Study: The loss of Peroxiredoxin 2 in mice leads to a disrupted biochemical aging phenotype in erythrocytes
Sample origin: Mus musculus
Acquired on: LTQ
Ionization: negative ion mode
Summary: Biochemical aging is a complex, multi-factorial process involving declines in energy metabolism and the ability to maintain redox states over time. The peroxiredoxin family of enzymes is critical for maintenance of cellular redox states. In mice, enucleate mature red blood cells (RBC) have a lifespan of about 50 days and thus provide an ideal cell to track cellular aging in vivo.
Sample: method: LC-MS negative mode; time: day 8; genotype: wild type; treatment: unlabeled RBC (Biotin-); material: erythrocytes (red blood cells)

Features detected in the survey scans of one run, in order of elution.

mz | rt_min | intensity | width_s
376.1 | 1.42 | 1.4e3 | 4
388.6 | 1.42 | 9.6e2 | 4
297.2 | 1.43 | 2.6e3 | 5
270.1 | 1.43 | 2.2e3 | 3
261.1 | 1.44 | 1.8e3 | 4
207.0 | 1.44 | 3.7e3 | 3
188.1 | 1.44 | 2.0e3 | 5
333.9 | 1.44 | 1.6e3 | 2
339.6 | 1.44 | 1.1e3 | 3
279.2 | 1.45 | 1.9e3 | 10
208.1 | 1.45 | 1.5e3 | 3
250.2 | 1.45 | 1.2e3 | 2
224.1 | 1.46 | 6.5e3 | 2
377.0 | 1.46 | 5.0e3 | 1
308.1 | 1.46 | 1.1e3 | 2
316.7 | 1.47 | 2.4e3 | 15
366.2 | 1.47 | 1.1e3 | 6
313.1 | 1.47 | 1.0e3 | 3
238.1 | 1.47 | 2.4e3 | 2
350.1 | 1.47 | 2.3e3 | 4
237.1 | 1.47 | 1.9e3 | 2
469.1 | 1.48 | 1.5e3 | 2
321.7 | 1.49 | 1.2e3 | 2
338.5 | 1.49 | 9.7e2 | 9
480.2 | 1.50 | 2.4e3 | 1
300.3 | 1.50 | 1.0e3 | 9
513.2 | 1.50 | 1.4e3 | 2
333.5 | 1.51 | 1.7e3 | 7
289.2 | 1.51 | 1.3e3 | 2
293.1 | 1.51 | 1.1e3 | 4
228.1 | 1.52 | 3.1e3 | 4
301.1 | 1.52 | 2.0e3 | 2
341.0 | 1.52 | 1.4e3 | 3
303.1 | 1.52 | 9.7e2 | 6
267.1 | 1.53 | 3.2e3 | 2
302.2 | 1.53 | 2.7e3 | 2
268.2 | 1.53 | 1.0e3 | 9
378.2 | 1.53 | 1.5e3 | 3
363.1 | 1.54 | 3.2e3 | 4
237.2 | 1.54 | 2.9e3 | 2
286.3 | 1.54 | 9.4e2 | 6
355.1 | 1.55 | 2.3e3 | 2
529.0 | 1.55 | 1.1e3 | 1
259.1 | 1.56 | 7.1e3 | 2
707.0 | 1.56 | 1.1e3 | 2
285.2 | 1.56 | 1.1e3 | 4
120.4 | 1.57 | 3.2e3 | 4
206.2 | 1.57 | 1.9e3 | 5
246.5 | 1.57 | 1.6e3 | 4
808.1 | 1.57 | 1.5e3 | 2
353.2 | 1.57 | 2.4e3 | 1
301.2 | 1.58 | 1.2e3 | 3
274.4 | 1.58 | 1.0e3 | 5
282.2 | 1.59 | 1.2e3 | 8
266.5 | 1.59 | 1.1e3 | 5
260.7 | 1.60 | 1.2e3 | 5
309.1 | 1.61 | 1.2e3 | 3
282.4 | 1.62 | 1.4e3 | 7
420.2 | 1.63 | 2.3e3 | 3
342.8 | 1.63 | 9.2e2 | 5
410.0 | 1.63 | 2.1e3 | 2
264.2 | 1.63 | 1.4e3 | 5
528.8 | 1.65 | 2.0e3 | 3
338.3 | 1.65 | 1.5e3 | 2
346.0 | 1.65 | 1.1e3 | 2
261.1 | 1.66 | 1.3e3 | 17
236.2 | 1.66 | 2.5e3 | 2
244.2 | 1.66 | 1.5e3 | 5
299.2 | 1.66 | 1.3e3 | 5
190.2 | 1.67 | 4.6e3 | 2
250.7 | 1.67 | 2.1e3 | 4
459.9 | 1.67 | 9.7e2 | 4
458.2 | 1.68 | 1.6e3 | 1
381.1 | 1.68 | 1.4e3 | 2
251.1 | 1.70 | 4.3e3 | 2
497.8 | 1.70 | 1.7e3 | 2
383.2 | 1.72 | 3.3e3 | 2
443.1 | 1.72 | 2.6e3 | 2
390.1 | 1.73 | 1.5e3 | 2
302.2 | 1.73 | 9.6e2 | 2
513.1 | 1.74 | 2.1e3 | 2
662.2 | 1.74 | 9.7e2 | 2
473.2 | 1.76 | 1.3e3 | 1
485.0 | 1.76 | 1.0e3 | 2
397.2 | 1.77 | 1.5e3 | 3
280.5 | 1.77 | 9.7e2 | 3
222.4 | 1.78 | 1.8e3 | 4
244.8 | 1.79 | 2.3e3 | 7
250.3 | 1.79 | 1.1e3 | 11
473.1 | 1.79 | 1.0e3 | 4
265.3 | 1.79 | 9.5e2 | 4
189.1 | 1.79 | 6.0e3 | 2
457.0 | 1.80 | 1.3e3 | 2
434.0 | 1.81 | 2.9e3 | 2
209.1 | 1.81 | 2.3e3 | 2
292.0 | 1.82 | 1.7e3 | 2
498.0 | 1.82 | 1.7e3 | 3
291.3 | 1.82 | 1.1e3 | 2
328.9 | 1.82 | 9.8e2 | 5
326.6 | 1.83 | 1.0e3 | 6
